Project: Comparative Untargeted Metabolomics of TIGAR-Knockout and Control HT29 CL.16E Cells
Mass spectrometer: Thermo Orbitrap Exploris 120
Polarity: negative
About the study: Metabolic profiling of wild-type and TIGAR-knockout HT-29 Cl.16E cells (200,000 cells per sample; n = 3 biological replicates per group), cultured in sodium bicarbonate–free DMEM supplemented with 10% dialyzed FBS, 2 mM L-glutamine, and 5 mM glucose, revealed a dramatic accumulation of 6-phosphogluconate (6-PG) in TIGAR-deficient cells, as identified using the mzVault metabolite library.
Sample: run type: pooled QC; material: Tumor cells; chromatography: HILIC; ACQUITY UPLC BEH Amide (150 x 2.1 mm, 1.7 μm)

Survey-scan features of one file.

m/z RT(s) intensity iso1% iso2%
162.9579 334 6.2e6 - -
176.9265 334 6.2e6 - -
158.9159 334 1.1e6 - -
252.4859 334 7.1e5 - -
74.0247 334 3.3e6 - -
505.9789 334 2.3e6 13 -
581.1343 334 1.4e6 26 -
84.4536 334 9.2e5 - -
73.5672 334 8.8e5 - -
136.9645 334 7.1e5 - -
446.9496 334 5.3e5 - -
127.0513 335 7.8e5 - -
119.0170 335 4.8e6 - -
398.0527 335 5.1e5 - -
310.9575 335 3.6e6 - -
84.4537 335 2.2e6 - -
252.9520 335 1.3e6 - -
254.9004 335 1.0e6 - -
184.9856 335 2.6e6 - -
577.0114 335 1.6e6 22 -
339.0692 335 9.0e5 23 -
162.9579 336 6.5e6 - -
166.9751 336 3.2e6 - -
73.5673 336 1.6e6 - -
638.0306 336 1.3e6 22 -
198.9833 336 1.2e6 - -
210.9918 336 1.2e6 - -
229.0466 336 8.3e5 - -
136.9645 336 8.2e5 - -
322.9576 336 6.9e5 - -
880.0375 336 6.4e5 35 -
95.3401 336 6.4e5 - -
84.0455 336 6.4e5 - -
247.0572 336 5.2e5 - -
956.0321 336 2.0e6 30 8
488.8770 336 8.4e5 - -
330.8794 336 7.0e5 - -
782.0611 336 5.3e5 24 -
174.9469 336 4.8e6 - -
98.9738 336 1.3e6 - -
80.9633 336 5.9e5 - -
292.9235 337 6.2e6 - -
236.9027 337 4.8e6 - -
390.8998 337 1.8e6 - -
428.8558 337 5.9e5 - -
356.9987 337 9.9e5 - -
412.8694 337 6.0e5 - -
394.8459 337 5.7e5 - -
259.0224 337 4.8e6 8 -
196.9761 337 2.8e6 - -
412.8819 337 2.2e6 - -
406.5422 337 5.9e5 29 -
152.9863 337 5.7e5 - -
314.9054 337 3.9e6 - -
216.9284 337 2.6e6 - -
198.9179 337 1.9e6 - -
121.0407 337 1.7e6 10 -
610.7997 337 1.1e6 - -
178.9402 337 9.5e5 - -
512.8227 338 6.1e6 5 4
334.8797 338 3.3e6 - -
278.9497 338 3.0e6 - -
314.8801 338 1.1e6 - -
510.8589 338 7.0e5 - -
414.8455 338 5.9e6 5 4
135.9451 338 2.8e6 - -
609.1291 338 1.0e6 19 -
176.9268 338 2.9e6 - -
197.8950 338 9.9e5 18 -
401.0152 338 9.1e5 - -
173.0091 338 6.7e5 - -
415.9897 338 6.5e5 - -
316.8691 338 5.0e5 - -
178.8843 338 1.4e6 - -
137.9406 338 1.1e6 - -
162.9579 339 6.5e6 - -
191.0197 339 2.6e6 - -
194.9004 339 5.0e5 - -
533.0361 339 1.1e6 13 -
631.0133 339 5.6e5 - -
435.0589 339 4.6e6 10 5
88.0404 339 2.1e6 - -
457.0409 339 6.5e5 - -
152.9958 340 1.9e6 - -
648.0030 340 1.4e6 - -
338.0799 340 7.3e5 - -
585.0770 340 6.3e5 - -
272.0889 340 5.0e6 10 -
550.0263 340 4.9e6 11 5
790.1389 340 1.1e6 26 -
572.0081 340 5.5e5 - -
319.0719 340 5.1e5 - -
76.9700 340 5.8e6 - -
692.1620 340 3.4e6 27 -
905.1059 340 1.6e6 21 -
320.0559 340 1.2e6 9 -
254.0783 340 7.0e5 - -
474.0311 340 6.9e5 - -
289.0330 340 5.9e5 - -
888.1157 340 5.5e5 - -
168.0430 340 3.6e6 - -
181.0271 340 1.0e6 - -
512.0158 340 5.6e5 - -
851.2877 340 5.0e5 - -
709.1522 341 5.1e6 16 7
594.1852 341 3.2e6 16 -
807.1292 341 2.6e6 18 11
513.1983 341 2.6e6 18 -
302.1011 341 2.2e6 11 -
868.2779 341 1.6e6 33 -
966.2543 341 1.3e6 36 -
432.0495 341 9.9e5 - -
575.1986 341 9.6e5 24 -
832.3017 341 9.1e5 25 -
85.0295 341 6.7e5 - -
192.9883 341 5.9e5 - -
226.0486 341 3.9e6 8 -
202.0788 341 2.8e6 17 -
323.0286 341 2.1e6 7 -
442.1245 341 1.4e6 15 -
175.0248 341 9.8e5 - -
417.5609 341 8.7e5 29 -
601.0093 341 8.1e5 - -
934.1067 341 7.3e5 35 -
949.2643 341 5.8e5 38 -
546.1130 341 5.3e5 - -
213.0169 341 5.2e5 - -
836.1296 341 4.1e6 27 10
152.9958 341 3.5e6 - -
113.0244 341 1.7e6 - -
780.2256 341 7.0e5 - -
839.2209 341 6.3e5 - -
682.2486 341 5.4e5 - -
111.0200 341 5.1e5 - -
582.1181 341 5.1e6 25 9
425.1455 341 4.6e6 16 -
112.9611 341 1.9e6 - -
290.5555 341 1.5e6 - -
523.1228 341 7.7e5 18 -
445.0527 342 8.5e5 - -
266.0200 342 7.9e5 - -
173.0109 342 7.4e5 - -
198.0327 342 1.5e6 - -
352.0926 342 7.9e5 - -
164.9550 343 2.5e6 - -
302.0518 343 5.7e6 12 2
112.0517 343 2.6e6 - -
240.0514 343 1.8e6 14 -
178.8843 343 1.1e6 - -
476.0445 343 6.4e5 17 -
116.0717 343 5.2e5 - -
320.0623 344 5.7e6 12 2
394.9782 344 3.3e6 9 -
292.9235 344 1.6e6 - -
216.9284 344 1.2e6 - -
74.0247 344 8.7e5 - -
470.0104 344 5.3e5 - -
418.0294 344 5.0e5 - -
191.0197 344 1.5e6 - -
319.0437 344 8.9e5 - -
259.0224 344 5.9e6 6 2
356.9987 344 1.2e6 - -
198.9179 344 9.4e5 - -
307.1148 344 7.9e5 - -
158.9254 344 1.7e6 - -
74.0247 344 8.0e5 - -
194.9005 344 5.6e5 - -
414.8455 345 1.7e6 - -
314.9054 345 1.4e6 - -
512.8228 345 1.2e6 - -
194.9058 345 9.6e5 - -
412.8819 345 6.1e5 - -
178.8843 345 1.4e6 - -
197.8950 346 1.0e6 - -
183.9675 346 1.5e6 - -
563.1237 346 6.1e5 25 -
474.8125 346 5.0e5 - -
76.9700 346 6.4e6 - -
96.9601 346 4.9e6 - -
576.0275 346 1.2e6 - -
154.9751 347 3.9e6 - -
352.9674 347 2.2e6 - -
581.1343 347 1.2e6 22 -
258.0385 347 7.1e5 - -
422.0871 347 2.7e6 15 6
292.9470 347 6.2e5 - -
594.0381 347 6.0e5 - -
558.0170 347 6.1e5 - -
394.8459 348 1.1e6 - -
161.0455 348 1.2e6 - -
137.9406 349 1.6e6 - -
138.9802 349 3.2e6 - -
158.9254 349 2.4e6 - -
154.0275 349 2.3e6 - -
180.0594 349 2.1e6 - -
154.9751 349 4.9e6 - -
334.8797 349 4.4e6 - -
136.9645 350 1.3e6 - -
166.9751 350 1.2e6 - -
339.1993 350 9.8e5 - -
